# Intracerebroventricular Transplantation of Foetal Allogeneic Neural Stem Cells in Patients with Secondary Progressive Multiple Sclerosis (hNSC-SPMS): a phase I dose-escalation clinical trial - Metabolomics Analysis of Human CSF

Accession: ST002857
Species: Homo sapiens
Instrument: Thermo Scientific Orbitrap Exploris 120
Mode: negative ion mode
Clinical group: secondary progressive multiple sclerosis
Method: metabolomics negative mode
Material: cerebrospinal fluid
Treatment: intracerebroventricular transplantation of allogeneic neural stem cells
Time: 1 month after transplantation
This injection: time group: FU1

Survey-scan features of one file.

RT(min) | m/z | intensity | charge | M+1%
1.99 | 870.548 | 7.9e4 | - | -
1.99 | 847.625 | 6.9e4 | - | -
1.99 | 255.233 | 1.0e6 | - | -
1.99 | 329.233 | 4.2e5 | 1 | 20
1.99 | 277.144 | 1.5e5 | - | -
1.99 | 794.548 | 8.1e4 | - | -
1.99 | 765.548 | 6.5e4 | - | -
2.00 | 332.174 | 1.1e5 | - | -
2.00 | 297.207 | 1.0e5 | - | -
2.00 | 337.184 | 9.9e4 | - | -
2.00 | 641.091 | 7.8e4 | - | -
2.00 | 239.095 | 7.1e4 | - | -
2.00 | 149.061 | 1.2e6 | 1 | 11
2.00 | 335.190 | 6.0e5 | - | -
2.00 | 150.002 | 5.8e5 | - | -
2.00 | 91.022 | 1.1e5 | - | -
2.01 | 397.227 | 1.1e6 | - | -
2.01 | 421.227 | 3.4e5 | - | -
2.01 | 393.172 | 1.3e5 | - | -
2.01 | 808.513 | 6.7e4 | - | -
2.01 | 353.014 | 8.7e5 | - | -
2.01 | 377.058 | 8.5e5 | - | -
2.01 | 355.011 | 3.9e5 | - | -
2.01 | 318.036 | 3.8e5 | - | -
2.01 | 275.114 | 3.3e5 | - | -
2.01 | 261.098 | 3.0e5 | - | -
2.01 | 192.067 | 2.1e5 | - | -
2.01 | 307.155 | 9.1e4 | - | -
2.01 | 227.129 | 7.0e4 | - | -
2.01 | 779.564 | 4.2e5 | - | -
2.01 | 365.039 | 3.1e5 | - | -
2.01 | 364.041 | 3.0e5 | - | -
2.01 | 319.034 | 3.0e5 | - | -
2.01 | 321.120 | 2.7e5 | - | -
2.01 | 583.256 | 1.9e5 | - | -
2.01 | 129.092 | 1.8e5 | - | -
2.01 | 269.212 | 1.3e5 | - | -
2.01 | 241.108 | 1.2e5 | - | -
2.01 | 482.255 | 1.2e5 | - | -
2.01 | 271.192 | 7.5e4 | - | -
2.02 | 301.006 | 1.2e6 | - | -
2.02 | 199.134 | 8.1e5 | 1 | 14
2.02 | 257.176 | 6.8e5 | 1 | 16
2.02 | 708.348 | 2.9e5 | 3 | 123
2.02 | 855.595 | 2.8e5 | 1 | 38
2.02 | 389.182 | 2.8e5 | - | -
2.02 | 302.005 | 2.4e5 | - | -
2.02 | 403.197 | 1.9e5 | - | -
2.02 | 415.234 | 1.9e5 | - | -
2.02 | 313.042 | 1.6e5 | - | -
2.02 | 269.176 | 1.3e5 | - | -
2.02 | 282.995 | 6.5e4 | - | -
2.02 | 409.236 | 8.7e5 | 1 | 23
2.02 | 179.986 | 7.6e5 | - | -
2.02 | 286.202 | 5.2e5 | - | -
2.02 | 272.187 | 4.4e5 | - | -
2.02 | 304.213 | 2.7e5 | - | -
2.02 | 181.983 | 2.6e5 | - | -
2.02 | 169.087 | 2.1e5 | - | -
2.02 | 358.993 | 1.1e5 | - | -
2.02 | 820.563 | 1.1e5 | 1 | 47
2.03 | 300.026 | 6.1e5 | 1 | 11
2.03 | 237.044 | 3.5e5 | - | -
2.03 | 335.117 | 3.5e5 | - | -
2.03 | 152.035 | 3.3e5 | - | -
2.03 | 714.508 | 2.0e5 | 1 | 53
2.03 | 211.134 | 1.4e5 | - | -
2.03 | 869.675 | 7.8e4 | - | -
2.03 | 303.181 | 7.6e4 | - | -
2.03 | 445.296 | 7.3e5 | 1 | 25
2.03 | 302.059 | 6.0e5 | - | -
2.03 | 307.195 | 4.2e5 | - | -
2.03 | 259.119 | 2.7e5 | - | -
2.03 | 443.242 | 2.0e5 | - | -
2.03 | 225.796 | 1.6e5 | - | -
2.03 | 291.160 | 1.6e5 | - | -
2.03 | 285.207 | 1.5e5 | - | -
2.03 | 335.135 | 1.3e5 | - | -
2.03 | 524.299 | 1.3e5 | - | -
2.03 | 431.033 | 1.1e5 | - | -
2.03 | 221.155 | 1.1e5 | - | -
2.03 | 407.187 | 1.0e5 | - | -
2.03 | 766.539 | 7.1e4 | - | -
2.04 | 207.106 | 1.5e6 | - | -
2.04 | 761.581 | 1.4e6 | 1 | 48
2.04 | 747.566 | 1.2e6 | - | -
2.04 | 792.576 | 1.2e6 | - | -
2.04 | 778.560 | 9.6e5 | - | -
2.04 | 830.592 | 8.8e5 | - | -
2.04 | 804.577 | 8.6e5 | 1 | 45
2.04 | 337.206 | 7.7e5 | - | -
2.04 | 828.576 | 4.8e5 | - | -
2.04 | 134.865 | 4.0e5 | - | -
2.04 | 435.252 | 4.0e5 | 1 | 17
2.04 | 789.548 | 3.3e5 | - | -
2.04 | 223.798 | 3.1e5 | - | -
2.04 | 167.020 | 3.0e5 | - | -
2.04 | 316.075 | 2.8e5 | - | -
2.04 | 792.533 | 2.3e5 | - | -
2.04 | 748.529 | 2.0e5 | - | -
2.04 | 269.034 | 2.0e5 | - | -
2.04 | 737.537 | 1.6e5 | - | -
2.04 | 316.080 | 9.3e4 | - | -
2.04 | 153.869 | 8.8e4 | - | -
2.04 | 165.056 | 7.5e4 | - | -
2.04 | 759.566 | 6.5e4 | - | -
2.04 | 374.044 | 9.0e5 | 1 | 10
2.04 | 375.042 | 6.4e5 | 1 | 16
2.04 | 285.171 | 3.2e5 | - | -
2.04 | 427.033 | 3.1e5 | - | -
2.04 | 389.273 | 2.7e5 | - | -
2.04 | 221.800 | 2.4e5 | - | -
2.04 | 429.029 | 2.1e5 | - | -
2.04 | 391.056 | 1.9e5 | - | -
2.04 | 433.012 | 1.9e5 | - | -
2.04 | 846.616 | 1.8e5 | - | -
2.04 | 180.957 | 1.8e5 | - | -
2.04 | 749.572 | 1.7e5 | - | -
2.04 | 811.532 | 1.4e5 | - | -
2.04 | 870.616 | 1.4e5 | - | -
2.04 | 812.544 | 1.2e5 | - | -
2.04 | 455.267 | 1.0e5 | - | -
2.04 | 347.207 | 9.1e4 | - | -
2.04 | 327.218 | 7.8e4 | - | -
2.05 | 132.868 | 7.1e5 | - | -
2.05 | 270.207 | 6.9e5 | - | -
2.05 | 365.265 | 3.4e5 | - | -
2.05 | 175.076 | 2.3e5 | - | -
2.05 | 820.600 | 1.6e5 | - | -
2.05 | 764.544 | 1.3e5 | - | -
2.05 | 367.262 | 1.2e5 | - | -
2.05 | 716.126 | 1.1e5 | - | -
2.05 | 182.955 | 1.0e5 | - | -
2.05 | 826.560 | 9.9e4 | - | -
2.05 | 389.237 | 7.3e4 | - | -
2.05 | 163.076 | 8.4e5 | 1 | 12
2.05 | 381.232 | 5.2e5 | - | -
2.05 | 417.211 | 4.1e5 | - | -
2.05 | 136.863 | 2.2e5 | - | -
2.05 | 270.078 | 2.2e5 | - | -
2.05 | 135.895 | 1.4e5 | - | -
2.05 | 191.071 | 1.1e5 | - | -
2.05 | 149.945 | 7.9e4 | - | -
2.05 | 762.529 | 7.0e4 | - | -
2.05 | 275.114 | 8.4e5 | - | -
2.05 | 277.144 | 4.1e5 | - | -
2.05 | 316.075 | 3.2e5 | - | -
2.05 | 353.215 | 1.3e5 | - | -
2.05 | 284.268 | 1.3e5 | - | -
2.05 | 227.202 | 1.1e5 | - | -
2.05 | 430.182 | 1.1e5 | - | -
2.05 | 554.346 | 7.0e4 | - | -
2.05 | 794.528 | 7.0e4 | - | -
2.05 | 242.038 | 6.9e4 | - | -
2.05 | 136.967 | 6.9e4 | - | -
2.06 | 255.055 | 1.4e6 | - | -
2.06 | 817.580 | 1.3e6 | - | -
2.06 | 376.023 | 6.1e5 | - | -
2.06 | 357.014 | 5.2e5 | 1 | 24
2.06 | 377.021 | 5.1e5 | - | -
2.06 | 241.039 | 3.3e5 | - | -
2.06 | 407.265 | 3.0e5 | - | -
2.06 | 226.025 | 2.6e5 | - | -
2.06 | 335.135 | 1.7e5 | - | -
2.06 | 257.051 | 1.5e5 | - | -
2.06 | 749.532 | 1.3e5 | - | -
2.06 | 227.022 | 1.2e5 | - | -
2.06 | 768.532 | 1.1e5 | - | -
2.06 | 641.091 | 9.3e4 | - | -
2.06 | 413.166 | 9.3e4 | - | -
2.06 | 717.125 | 8.4e4 | - | -
2.06 | 855.659 | 8.1e4 | - | -
2.06 | 247.843 | 7.6e4 | - | -
2.06 | 98.907 | 7.6e4 | - | -
2.06 | 787.597 | 7.5e4 | - | -
2.06 | 787.533 | 6.9e4 | - | -
2.06 | 700.529 | 6.6e4 | - | -
2.06 | 381.123 | 6.6e4 | - | -
2.06 | 831.595 | 4.6e5 | 1 | 31
2.06 | 227.165 | 4.3e5 | - | -
2.06 | 177.056 | 3.5e5 | - | -
2.06 | 829.580 | 2.8e5 | - | -
2.06 | 311.117 | 2.6e5 | - | -
2.06 | 655.159 | 1.8e5 | - | -
2.06 | 839.563 | 1.6e5 | - | -
2.06 | 669.121 | 1.5e5 | - | -
2.06 | 715.126 | 1.4e5 | - | -
2.06 | 305.031 | 1.4e5 | - | -
2.06 | 281.249 | 1.4e5 | - | -
2.06 | 806.585 | 1.3e5 | - | -
2.06 | 241.003 | 1.2e5 | - | -
2.06 | 156.912 | 1.1e5 | - | -
2.06 | 773.582 | 8.2e4 | - | -
2.06 | 279.233 | 6.8e4 | - | -
2.07 | 215.165 | 8.7e5 | - | -
2.07 | 353.031 | 7.3e5 | 1 | 19
2.07 | 401.302 | 6.5e5 | 1 | 18
2.07 | 387.286 | 4.4e5 | - | -
2.07 | 843.595 | 3.5e5 | - | -
2.07 | 316.062 | 3.4e5 | - | -
2.07 | 291.016 | 3.2e5 | - | -
2.07 | 352.033 | 3.2e5 | - | -
2.07 | 216.854 | 1.7e5 | - | -
2.07 | 794.582 | 1.7e5 | - | -
2.07 | 469.284 | 1.6e5 | - | -
2.07 | 147.959 | 1.4e5 | - | -
2.07 | 745.137 | 1.3e5 | - | -
2.07 | 319.052 | 1.2e5 | - | -
2.07 | 750.528 | 1.1e5 | - | -
2.07 | 371.066 | 1.1e5 | - | -
2.07 | 874.490 | 1.1e5 | - | -
2.07 | 447.064 | 1.0e5 | - | -
2.07 | 793.535 | 8.9e4 | - | -
2.07 | 892.607 | 7.7e4 | - | -
2.07 | 122.025 | 7.1e4 | - | -
2.07 | 836.544 | 6.8e4 | - | -
2.07 | 846.587 | 6.8e4 | - | -
2.07 | 134.866 | 2.9e5 | - | -
2.07 | 329.233 | 2.7e5 | - | -
2.07 | 125.899 | 1.5e5 | - | -
2.07 | 490.281 | 1.1e5 | - | -
2.07 | 245.845 | 9.3e4 | - | -
2.07 | 276.118 | 8.8e4 | - | -
2.07 | 445.085 | 8.6e4 | - | -
2.07 | 392.318 | 7.4e4 | - | -
2.07 | 622.336 | 7.3e4 | - | -
2.08 | 229.181 | 5.9e5 | - | -
2.08 | 305.067 | 5.8e5 | - | -
2.08 | 237.044 | 5.1e5 | - | -
2.08 | 136.892 | 4.4e5 | - | -
2.08 | 177.092 | 1.6e5 | - | -
2.08 | 729.142 | 9.2e4 | - | -
2.08 | 167.108 | 7.8e4 | - | -
2.08 | 819.496 | 6.6e4 | - | -
2.08 | 255.055 | 1.4e6 | - | -
2.08 | 237.150 | 1.1e6 | 1 | 24
2.08 | 343.053 | 4.1e5 | - | -
2.08 | 189.092 | 3.5e5 | - | -
2.08 | 215.051 | 2.3e5 | - | -
2.08 | 392.309 | 2.2e5 | - | -
2.08 | 366.163 | 2.1e5 | - | -
2.08 | 136.863 | 1.9e5 | - | -
2.08 | 381.196 | 1.6e5 | - | -
2.08 | 733.550 | 1.3e5 | - | -
2.08 | 325.166 | 1.1e5 | - | -
2.08 | 670.121 | 1.1e5 | - | -
2.08 | 742.537 | 9.7e4 | - | -
2.08 | 593.373 | 8.9e4 | - | -
2.08 | 431.177 | 7.6e4 | - | -
2.08 | 866.584 | 7.4e4 | - | -
2.08 | 191.108 | 7.4e4 | - | -
2.08 | 844.565 | 6.7e4 | - | -
2.09 | 301.006 | 8.4e5 | - | -
2.09 | 429.180 | 5.7e5 | - | -
2.09 | 362.062 | 4.9e5 | - | -
2.09 | 376.023 | 4.7e5 | - | -
2.09 | 363.060 | 3.8e5 | - | -
2.09 | 421.030 | 1.6e5 | - | -
2.09 | 378.294 | 1.6e5 | - | -
2.09 | 147.947 | 1.5e5 | - | -
2.09 | 744.140 | 1.5e5 | - | -
2.09 | 302.005 | 1.4e5 | - | -
2.09 | 241.181 | 1.3e5 | - | -
2.09 | 158.939 | 1.2e5 | - | -
2.09 | 593.122 | 1.2e5 | - | -
2.09 | 282.995 | 1.1e5 | - | -
2.09 | 219.103 | 9.2e4 | - | -
2.09 | 431.033 | 9.0e4 | - | -
2.09 | 808.513 | 7.9e4 | - | -
2.09 | 363.185 | 7.5e4 | - | -
2.09 | 902.521 | 6.7e4 | - | -
2.09 | 169.087 | 6.5e4 | - | -
2.09 | 213.150 | 8.1e5 | 1 | 13
2.09 | 352.202 | 4.4e5 | - | -
2.09 | 803.197 | 3.0e5 | 1 | 66
2.09 | 489.278 | 2.8e5 | - | -
2.09 | 417.341 | 2.6e5 | - | -
2.09 | 443.196 | 2.3e5 | - | -
2.09 | 375.079 | 2.2e5 | - | -
2.09 | 367.161 | 2.0e5 | - | -
2.09 | 283.192 | 1.9e5 | - | -
2.09 | 405.268 | 1.8e5 | - | -
2.09 | 743.139 | 1.8e5 | - | -
2.09 | 313.042 | 1.5e5 | - | -
2.09 | 155.108 | 1.4e5 | - | -
2.09 | 305.176 | 1.2e5 | - | -
2.09 | 723.516 | 1.1e5 | - | -
2.09 | 656.160 | 1.1e5 | 1 | 61
2.09 | 814.561 | 1.0e5 | - | -
2.09 | 463.113 | 1.0e5 | - | -
2.09 | 241.217 | 9.5e4 | - | -
2.09 | 790.555 | 9.4e4 | - | -
2.09 | 267.160 | 7.7e4 | - | -
2.09 | 132.900 | 7.1e4 | - | -
2.09 | 281.176 | 7.1e4 | - | -
2.10 | 283.264 | 6.0e5 | - | -
2.10 | 271.192 | 4.7e5 | - | -
2.10 | 306.197 | 3.1e5 | 1 | 29
2.10 | 293.176 | 2.9e5 | - | -
2.10 | 205.087 | 1.7e5 | - | -
2.10 | 840.576 | 1.6e5 | - | -
2.10 | 324.218 | 1.3e5 | - | -
2.10 | 361.278 | 8.1e4 | - | -
2.10 | 667.196 | 7.4e4 | - | -
2.10 | 89.941 | 7.3e4 | - | -
2.10 | 407.283 | 7.0e4 | - | -
2.10 | 427.182 | 6.8e4 | - | -
2.10 | 459.137 | 6.5e4 | - | -
2.10 | 377.058 | 9.5e5 | - | -
2.10 | 425.185 | 6.1e5 | - | -
2.10 | 306.201 | 6.0e5 | - | -
2.10 | 357.123 | 5.0e5 | - | -
2.10 | 335.117 | 4.5e5 | - | -
2.10 | 520.394 | 4.3e5 | - | -
2.10 | 449.294 | 3.6e5 | 1 | 17
2.10 | 383.175 | 3.4e5 | - | -
2.10 | 166.051 | 3.4e5 | - | -
2.10 | 371.138 | 3.4e5 | - | -
2.10 | 850.560 | 2.9e5 | - | -
2.10 | 341.174 | 2.7e5 | - | -
2.10 | 534.409 | 2.6e5 | - | -
2.10 | 468.290 | 2.6e5 | - | -
2.10 | 366.168 | 2.1e5 | - | -
2.10 | 865.579 | 1.9e5 | - | -
2.10 | 894.157 | 1.8e5 | - | -
2.10 | 65.015 | 1.5e5 | - | -
2.10 | 786.529 | 1.4e5 | - | -
2.10 | 180.030 | 1.2e5 | - | -
2.10 | 405.304 | 1.1e5 | - | -
2.10 | 403.289 | 3.2e5 | - | -
2.10 | 357.247 | 1.6e5 | - | -
2.10 | 674.097 | 1.6e5 | 1 | 45
2.10 | 211.127 | 1.6e5 | - | -
2.11 | 277.033 | 1.3e6 | - | -
2.11 | 379.216 | 8.8e5 | - | -
2.12 | 803.564 | 1.1e6 | - | -
2.12 | 93.019 | 1.0e6 | - | -
2.12 | 854.591 | 7.1e5 | - | -
2.12 | 793.579 | 6.6e5 | - | -
2.12 | 818.591 | 1.5e6 | 1 | 45
2.12 | 844.607 | 1.2e6 | 1 | 50
2.12 | 301.006 | 9.5e5 | - | -
2.12 | 788.545 | 9.2e5 | - | -
2.12 | 242.038 | 8.2e5 | - | -
2.12 | 103.040 | 5.8e5 | - | -
2.12 | 741.527 | 4.5e5 | - | -
2.13 | 748.570 | 7.6e5 | - | -
2.13 | 545.265 | 7.0e5 | - | -
2.13 | 810.528 | 6.4e5 | - | -
2.13 | 167.020 | 1.3e6 | - | -
2.13 | 301.078 | 1.1e6 | - | -
2.13 | 864.576 | 7.0e5 | 1 | 41
2.13 | 868.607 | 6.2e5 | 1 | 68
2.13 | 374.044 | 6.1e5 | - | -
2.13 | 842.592 | 5.7e5 | - | -
2.14 | 779.563 | 4.1e5 | - | -
2.14 | 412.171 | 3.3e5 | - | -
2.14 | 745.137 | 2.3e5 | - | -
2.14 | 335.117 | 2.2e5 | - | -
2.14 | 191.108 | 2.1e5 | - | -
2.14 | 846.618 | 2.0e5 | - | -
2.14 | 341.197 | 1.6e5 | - | -
2.14 | 671.100 | 1.4e6 | 1 | 59
2.14 | 377.004 | 1.3e6 | - | -
2.14 | 503.031 | 6.6e5 | - | -
2.14 | 513.059 | 5.8e5 | 1 | 43
2.14 | 195.139 | 5.5e5 | - | -
2.14 | 357.123 | 5.3e5 | - | -
2.14 | 311.117 | 2.5e5 | - | -
2.14 | 501.051 | 2.4e5 | - | -
2.14 | 855.595 | 2.2e5 | - | -
2.14 | 387.097 | 2.1e5 | - | -
2.14 | 413.166 | 1.3e5 | - | -
2.14 | 806.195 | 1.3e5 | - | -
2.14 | 687.150 | 9.5e4 | - | -
2.15 | 357.014 | 1.2e6 | - | -
2.15 | 283.264 | 6.3e5 | 1 | 24
2.15 | 203.108 | 2.5e5 | - | -
2.15 | 465.074 | 2.0e5 | - | -
2.15 | 535.403 | 1.2e5 | - | -
2.15 | 450.297 | 1.1e5 | - | -
2.15 | 78.919 | 4.5e5 | - | -
2.15 | 421.030 | 4.5e5 | - | -
2.15 | 313.202 | 2.1e5 | - | -
2.15 | 180.957 | 1.4e5 | - | -
2.15 | 507.031 | 1.1e5 | - | -
2.15 | 125.899 | 8.1e4 | - | -
2.16 | 249.150 | 1.9e5 | - | -
2.16 | 462.116 | 2.0e5 | - | -
2.16 | 467.232 | 1.8e5 | - | -
2.16 | 241.217 | 1.8e5 | - | -
2.16 | 357.050 | 1.8e5 | - | -
2.16 | 223.798 | 1.2e5 | - | -
2.17 | 209.031 | 1.4e6 | - | -
2.17 | 303.074 | 1.0e6 | - | -
2.17 | 195.015 | 7.1e5 | - | -
2.17 | 275.036 | 6.5e5 | - | -
2.17 | 449.098 | 3.6e5 | - | -
2.17 | 277.033 | 3.1e5 | - | -
2.17 | 65.015 | 2.7e5 | - | -
